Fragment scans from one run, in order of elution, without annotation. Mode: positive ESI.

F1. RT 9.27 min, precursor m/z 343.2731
strong (>30%): 240.232 325.256
medium (5-30%): 95.858 95.865 95.884 95.898 95.921 95.949 120.034 133.856 133.879 133.902 142.848 199.051 199.849 199.935 199.981 200.026 200.103 270.074 340.735
weak (<5%): 133.832 133.942 133.980 167.966 199.898 229.083 340.684

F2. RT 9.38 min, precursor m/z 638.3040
strong (>30%): 340.739 535.240 621.277
medium (5-30%): 199.050 199.806 199.826 199.850 199.865 199.891 199.925 199.988 200.071 270.078 270.085 340.848 342.789 345.154 348.920 352.759 363.169 431.193 466.573 480.138 480.803 517.224 571.387 571.434 603.268

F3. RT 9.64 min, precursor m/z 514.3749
strong (>30%): 496.363
medium (5-30%): 199.938 236.150 270.080 340.762 352.758 466.549
weak (<5%): 133.826 133.856 133.867 133.891 133.917 199.830 199.855 199.878 199.912 199.975 199.998 200.043 200.068 200.096 200.124 340.879 342.770 348.904 409.109 474.899 480.140

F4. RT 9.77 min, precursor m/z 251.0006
strong (>30%): 98.984 174.992
medium (5-30%): 55.996 56.005 56.008 56.013 56.019 56.026 56.030 56.036 56.040 56.044 56.046 56.052 56.065 56.071 56.077 71.933 71.950 71.959 71.964 71.985 72.016 72.035 95.888 199.847 199.905 200.008

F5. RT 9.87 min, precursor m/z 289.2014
strong (>30%): 205.108 221.102 239.113
medium (5-30%): 121.013 137.008 153.003 223.118 289.201
weak (<5%): 71.938 71.950 71.953 71.958 71.977 71.981 71.985 71.989 71.997 72.009 72.028 72.034 72.046 95.856 133.834 133.868 199.850 199.927 199.976 270.092

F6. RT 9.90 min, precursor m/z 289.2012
strong (>30%): 205.107 221.102 239.113
medium (5-30%): 71.982 72.000 121.014 137.008 153.003 223.118 289.202
weak (<5%): 71.964 71.970 71.995 72.006 72.015 72.020 72.041 72.059 95.855 95.865 95.948 133.879 199.050 199.849 199.952 199.974 200.032 270.024

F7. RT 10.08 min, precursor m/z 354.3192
strong (>30%): 313.293 331.303
medium (5-30%): 95.855 95.875 95.903 95.931 133.857 133.879 133.904 133.916 142.832 199.048 199.850 199.887 199.907 199.944 199.971 199.992 200.039 200.070 270.042 295.282 340.770 342.785 352.709
weak (<5%): 95.890 200.125 340.875

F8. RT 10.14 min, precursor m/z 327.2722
strong (>30%): 309.261
medium (5-30%): 95.858 95.886 120.024 133.836 142.839 190.985 191.004 191.020 199.049 199.849 199.897 199.957 199.979 200.025 200.106 227.183 235.206 249.258 250.999 253.217 270.054 271.228 327.271
weak (<5%): 133.882 190.954 199.867 200.186

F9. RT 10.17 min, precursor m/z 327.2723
strong (>30%): 309.261
medium (5-30%): 190.982 191.000 191.015 199.847 199.879 199.960 200.081 213.168 227.183 249.257 253.216 270.032 271.228 291.252 327.271
weak (<5%): 95.863 95.880 95.923 120.014 133.862 133.928 142.826 143.089 147.085 199.981 200.053 251.001

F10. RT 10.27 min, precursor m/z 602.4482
strong (>30%): 340.769 585.422
medium (5-30%): 199.052 199.847 199.912 199.935 199.954 199.981 199.994 200.035 200.065 200.099 200.180 215.198 250.008 270.048 279.296 330.675 330.790 330.922 342.793 352.715 409.063 474.927 480.083 497.370 571.337
weak (<5%): 423.737

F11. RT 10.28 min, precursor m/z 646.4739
strong (>30%): 340.768 629.447
medium (5-30%): 167.966 199.050 199.847 199.935 199.960 200.017 200.031 200.052 200.066 200.098 200.130 200.154 200.238 200.246 259.226 270.058 340.710 342.783 348.908 352.728 353.225 409.083 466.567 474.902 480.107 571.362

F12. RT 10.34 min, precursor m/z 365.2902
strong (>30%): 133.086 215.201 239.149 340.796
medium (5-30%): 95.864 95.896 95.906 95.956 95.984 120.019 133.865 133.885 133.932 133.992 177.112 199.049 199.849 199.967 199.996 200.047 200.113 200.161 200.244 259.228 270.042 321.263 342.803 352.705

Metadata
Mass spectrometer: LTQ Orbitrap
Method: positive ionization, DDA, LTQ Orbitrap
Run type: blank
Dataset: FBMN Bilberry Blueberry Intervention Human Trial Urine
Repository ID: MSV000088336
